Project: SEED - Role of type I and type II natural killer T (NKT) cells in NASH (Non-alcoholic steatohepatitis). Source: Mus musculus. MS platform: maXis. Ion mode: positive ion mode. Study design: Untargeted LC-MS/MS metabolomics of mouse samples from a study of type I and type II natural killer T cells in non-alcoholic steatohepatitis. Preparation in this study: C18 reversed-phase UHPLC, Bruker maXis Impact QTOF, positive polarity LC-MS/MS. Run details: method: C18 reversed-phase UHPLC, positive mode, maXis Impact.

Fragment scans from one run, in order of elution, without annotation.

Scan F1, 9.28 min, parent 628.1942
223.0645/65% 266.9991/21% 281.0504/32% 285.0108/34% 299.0616/43% 355.0682/100% 356.0712/31% 357.0615/25%
359.0291/25% 371.0958/27%

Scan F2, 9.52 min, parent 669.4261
87.0447/10% 341.1891/5% 646.4354/11% 646.9385/6% 669.4329/100%

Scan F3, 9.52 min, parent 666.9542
87.0448/100% 663.4243/32%

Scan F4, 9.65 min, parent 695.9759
87.0449/100% 117.0922/30% 341.1916/19% 675.4512/41% 675.9637/24%

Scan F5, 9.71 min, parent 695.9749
87.0462/100% 117.0927/38% 261.1698/42%

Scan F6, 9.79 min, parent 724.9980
87.0448/100% 117.0916/17% 203.1246/22% 704.4730/22%

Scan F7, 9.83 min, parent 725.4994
87.0447/100% 117.0896/20% 175.1349/21% 200.1196/18% 203.1358/16% 261.1676/28% 704.4723/23% 725.4955/63%

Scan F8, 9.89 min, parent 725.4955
87.0443/54% 145.0839/24% 438.2856/24% 447.2809/19% 725.4956/100%

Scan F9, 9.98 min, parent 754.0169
87.0457/100% 203.1233/26% 733.4929/14% 751.4712/13%

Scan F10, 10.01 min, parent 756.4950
87.0446/20% 145.0851/5% 203.1271/6% 417.2443/4% 733.4995/4% 756.4934/100%

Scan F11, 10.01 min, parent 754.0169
87.0458/100% 145.0859/17% 157.1237/15% 158.9637/15% 203.1273/47% 417.2458/16% 733.4962/16% 733.9948/20%

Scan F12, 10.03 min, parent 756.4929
87.0445/24% 200.1205/4% 261.1726/5% 733.4847/5% 756.4975/100%

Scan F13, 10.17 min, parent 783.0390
87.0453/100% 117.0898/12% 145.0845/20% 203.1254/30% 233.1733/15% 261.1669/12% 475.2887/13% 649.4016/13%
762.5223/17%

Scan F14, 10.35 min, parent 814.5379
87.0446/18% 203.1284/9% 258.1624/4% 261.1721/6% 814.5405/100%

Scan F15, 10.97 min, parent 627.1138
90.9774/75% 158.9642/58% 162.9995/43% 216.9218/81% 226.9508/100% 389.2533/49% 447.2921/40% 505.3363/38%
621.4214/70% 624.4263/42%

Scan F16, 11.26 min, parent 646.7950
117.0920/47% 158.9617/57% 226.9515/73% 389.2528/64% 409.2776/69% 438.2881/78% 447.2925/100% 505.3358/48%
563.3740/51% 621.4185/87%

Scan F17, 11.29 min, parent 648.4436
90.9777/4% 158.9632/5% 175.1294/4% 226.9534/4% 380.2472/5% 389.2542/5% 447.2936/5% 505.3340/3%
621.4272/5% 648.4436/100%

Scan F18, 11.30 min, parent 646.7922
158.9625/64% 175.1323/50% 226.9516/56% 389.2534/95% 438.2882/100% 447.2939/97% 467.3059/80% 505.3315/48%
563.3802/66% 621.4187/48%

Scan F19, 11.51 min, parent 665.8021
90.9760/14% 158.9635/63% 175.1337/8% 226.9502/100% 294.9361/10% 389.2509/17% 438.2945/9% 496.3406/13%
621.4167/9% 663.4315/18%

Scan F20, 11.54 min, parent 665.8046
90.9775/11% 158.9640/43% 226.9505/100% 409.2671/9% 409.7639/9% 438.2885/18% 447.2914/17% 505.3366/13%
563.3721/13% 663.4354/10%

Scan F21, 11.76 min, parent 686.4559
87.0466/11% 90.9776/6% 145.0858/7% 158.9640/6% 226.9518/6% 667.4576/16% 667.7900/13% 671.4619/6%
686.4554/100%

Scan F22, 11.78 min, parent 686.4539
87.0449/17% 158.9637/22% 226.9494/22% 496.3347/7% 621.4240/8% 667.4583/16% 667.7995/12% 670.7853/7%
683.4523/7% 686.4560/100%

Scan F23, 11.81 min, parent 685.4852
87.0456/64% 90.9772/32% 158.9647/25% 162.9964/27% 226.9509/100% 409.2661/34% 467.3093/48% 679.4533/53%
683.4493/41% 683.9447/44%

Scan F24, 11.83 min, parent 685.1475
87.0449/30% 107.9661/28% 158.9638/92% 226.9498/100% 243.9405/40% 371.2404/33% 380.2402/38% 389.2493/38%
438.2901/37% 621.4166/54%

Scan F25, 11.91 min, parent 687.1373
117.0903/3% 158.9639/4% 389.2529/5% 409.2667/3% 438.2914/4% 447.2956/3% 467.3138/6% 505.3322/3%
621.4154/4% 687.1400/100%

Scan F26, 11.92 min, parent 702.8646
90.9776/10% 158.9642/27% 162.9975/7% 226.9506/100% 227.9529/5% 294.9369/12% 298.9742/8% 355.0670/5%
362.9285/11% 430.9142/8%

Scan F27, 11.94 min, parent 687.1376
226.9515/7% 380.2447/6% 409.2769/5% 438.2947/6% 447.2895/6% 467.3126/4% 505.3366/5% 621.4190/6%
679.4633/5% 687.1385/100%

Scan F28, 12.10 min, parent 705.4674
87.0452/8% 90.9762/11% 158.9645/24% 200.1187/6% 203.1297/8% 226.9514/100% 362.9259/7% 686.8077/14%
687.1368/10% 705.4700/80%
